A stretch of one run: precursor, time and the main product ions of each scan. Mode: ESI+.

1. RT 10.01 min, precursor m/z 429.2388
120.9866		27
136.9589		5
158.9634		100
184.8882		6
226.9508		54
282.8870		3
294.9379		9
301.1427		4
371.1619		16
372.1629		4
425.3225		9
426.2574		9
426.2872		3
426.3273		5
426.3735		4
427.2075		9
427.2425		20
427.3007		22
427.3382		9
427.3748		4
429.2388		44

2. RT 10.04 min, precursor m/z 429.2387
107.0851		4
120.9870		21
158.9636		100
184.8889		6
226.9510		72
242.8472		4
256.9608		5
294.9387		18
311.2933		6
358.1530		4
366.2972		10
371.1616		13
425.3178		8
426.2350		5
426.2564		7
426.3190		6
426.3685		8
427.2087		14
427.2436		12
427.3024		18
427.3384		7
429.2395		27

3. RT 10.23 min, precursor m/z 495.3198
103.0386		4
120.9866		34
121.9906		2
133.0840		2
135.0023		2
158.9633		14
173.0797		2
184.8877		3
226.9511		21
256.9622		4
270.3146		2
286.9719		11
287.9738		1
294.9379		7
355.2588		2
491.2997		2
492.3004		1
493.2249		4
493.2682		2
493.3266		8
493.3503		5
495.3198		100

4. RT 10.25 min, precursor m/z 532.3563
103.0387		3
120.9866		100
133.0855		8
158.9644		8
184.8878		8
226.9510		10
256.9617		59
324.9496		5
325.9828		3
350.8754		4
358.3087		4
528.3250		32
528.8259		25
529.3279		10
529.3688		8
529.4084		3
530.3749		5
532.3564		88

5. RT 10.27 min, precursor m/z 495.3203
103.0377		6
120.9868		72
129.9868		3
136.9613		3
158.9632		32
184.8883		8
218.9847		5
226.9506		52
256.9607		10
286.9720		22
294.9373		10
357.1451		3
452.3611		2
491.2971		5
492.2776		3
492.3721		3
493.2241		10
493.2741		5
493.3254		10
493.3469		11
493.3981		3
495.3197		100

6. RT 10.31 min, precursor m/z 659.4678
120.9865		16
256.9606		2
286.9725		5
316.9836		3
601.4629		26
602.4664		9
603.4697		1
655.4889		3
655.5120		2
656.4916		2
657.5042		34
659.4682		100

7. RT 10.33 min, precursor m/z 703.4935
120.9862		19
158.9631		9
184.8902		2
223.0644		2
226.9511		9
256.9622		3
266.9983		2
286.9732		3
294.9380		4
295.9718		3
297.0829		2
316.9813		2
355.0674		3
362.9244		8
371.1008		4
429.0855		3
430.9132		5
445.1187		3
498.9016		2
645.4885		22
646.4921		10
703.4941		100

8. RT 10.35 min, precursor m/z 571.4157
120.9868		3
129.9865		1
135.0020		1
158.9632		1
226.9506		3
256.9624		1
294.9380		1
295.9716		1
300.9886		1
362.9256		1
439.1472		1
513.4111		12
514.4143		4
515.4150		1
567.4585		2
568.4611		2
571.4162		100

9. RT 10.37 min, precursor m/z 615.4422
120.9865		8
136.9607		1
226.9501		1
256.9614		2
272.9373		1
286.9732		2
316.9818		1
557.4361		23
558.4408		7
559.4437		2
611.4875		1
613.4791		3
615.4421		100

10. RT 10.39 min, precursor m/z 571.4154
120.9870		6
129.9868		1
135.0027		1
158.9639		2
184.8884		1
226.9508		5
256.9608		2
286.9712		1
294.9375		1
295.9720		1
298.9723		1
362.9244		1
371.1599		1
513.4101		13
514.4138		4
515.4165		1
567.4576		4
568.4579		2
569.3471		1
569.4429		1
569.4708		1
571.4160		100

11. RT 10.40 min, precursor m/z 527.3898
120.9870		45
129.9873		1
158.9638		4
184.8875		3
226.9509		6
256.9615		28
257.9644		2
286.9727		1
392.9367		2
469.3864		3
470.3866		2
523.4299		2
525.4473		7
527.3900		100

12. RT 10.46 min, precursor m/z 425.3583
120.9867		34
158.9641		1
218.9845		3
256.9604		1
286.9724		5
421.3273		6
422.3312		12
423.3351		2
425.3588		100

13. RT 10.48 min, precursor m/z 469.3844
120.9872		6
129.9873		7
132.9848		1
136.9613		1
158.9630		4
197.9735		3
226.9506		2
265.9618		6
294.9384		1
311.2939		1
316.9791		1
339.2286		7
340.2321		1
424.2785		2
425.2833		1
465.3328		1
465.3683		9
466.3727		5
466.4402		1
467.3134		1
467.3832		12
469.3848		100

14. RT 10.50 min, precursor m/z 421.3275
120.9867		43
149.0233		1
158.9636		4
184.8892		1
188.9740		2
216.9212		5
218.9189		2
218.9843		3
226.9503		4
256.9616		2
286.9715		8
418.3406		1
419.3095		1
421.3274		100

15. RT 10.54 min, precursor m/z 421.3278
120.9866		58
158.9637		3
216.9226		4
218.9193		2
218.9857		3
226.9508		5
286.9719		11
419.2724		3
421.3276		100

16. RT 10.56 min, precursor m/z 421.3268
120.9866		86
158.9635		7
184.8892		3
216.9217		9
218.9844		7
226.9510		8
256.9612		4
286.9720		17
418.3436		3
419.2753		3
421.3272		100

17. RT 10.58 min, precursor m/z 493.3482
120.9865		100
121.9903		3
218.9841		4
226.9499		3
256.9623		9
286.9723		36
287.9762		5
327.2517		7
349.2333		9
491.2942		6
491.3318		4
493.3483		77

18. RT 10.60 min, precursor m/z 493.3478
120.9866		100
158.9637		4
188.9733		3
216.9217		6
226.9516		5
256.9615		10
286.9727		32
287.9742		4
327.2507		5
349.2329		3
455.3116		3
489.3357		4
491.2964		7
491.3697		5
491.4020		3
493.3472		53

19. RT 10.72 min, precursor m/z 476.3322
118.9714		1
120.9864		6
135.0014		4
136.9601		4
158.9631		2
195.1001		1
226.9505		1
256.9614		2
267.0944		1
276.1088		1
340.8890		1
413.2711		1
438.2966		1
461.4315		1
472.3611		1
473.3069		3
473.3426		13
473.3796		1
474.3153		1
474.3489		3
474.4099		1
476.3329		100

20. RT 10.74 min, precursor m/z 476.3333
120.9861		13
132.9867		2
135.0030		3
136.9603		6
158.9639		1
174.9380		1
216.9206		1
256.9621		3
270.9765		2
272.9370		2
286.9713		1
410.2640		1
438.2952		1
473.1796		2
473.1993		2
473.3060		2
473.3428		15
473.3794		3
474.3496		3
474.3871		1
474.4046		2
476.3329		100

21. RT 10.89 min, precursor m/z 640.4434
115.1106		4
116.1159		1
117.0892		1
120.9861		4
129.9881		1
132.9872		1
136.9610		1
173.1541		4
185.1342		2
214.1555		1
231.1950		1
256.9600		1
295.9695		1
371.2423		1
429.2804		1
430.2784		1
543.3866		1
563.3754		1
637.9624		2
638.3871		1
638.4586		1
640.4420		100

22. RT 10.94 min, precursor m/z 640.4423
115.1107		3
120.9865		9
129.9873		2
132.9860		1
142.9702		1
173.1529		5
174.1554		1
175.1317		2
185.1348		2
214.1541		1
231.1958		1
256.9612		3
265.9603		1
268.0965		1
286.9686		1
295.9690		3
298.9709		1
300.9881		1
389.2472		1
637.9662		2
638.4700		1
640.4428		100

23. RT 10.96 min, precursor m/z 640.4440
115.0757		2
115.1107		4
120.9865		17
128.9531		2
129.9892		3
132.9862		2
135.0025		2
162.9969		2
173.1527		5
174.1587		1
184.8878		1
214.1536		1
256.9611		3
265.9618		3
272.1910		1
286.9725		2
295.9728		5
431.9443		1
637.4017		1
637.9664		2
638.3834		1
640.4426		100

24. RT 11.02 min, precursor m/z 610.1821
120.9869		19
129.9865		6
147.0649		15
149.0446		14
167.0547		6
221.0836		10
226.9510		6
239.0943		16
256.9609		6
265.9607		8
266.9988		14
281.0502		19
285.0086		18
299.0612		15
355.0691		100
356.0700		32
357.0678		21
371.1011		7
400.9833		8
418.9930		9
608.5002		11
610.1827		52

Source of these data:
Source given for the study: culture-fungus
Instrument: maXis
Method: maXis QTOF LC-MS
Material: fungal culture extract on rice medium
Medium: rice
Dataset: Deep Sea Marine Fungus VLC Fractions
Repository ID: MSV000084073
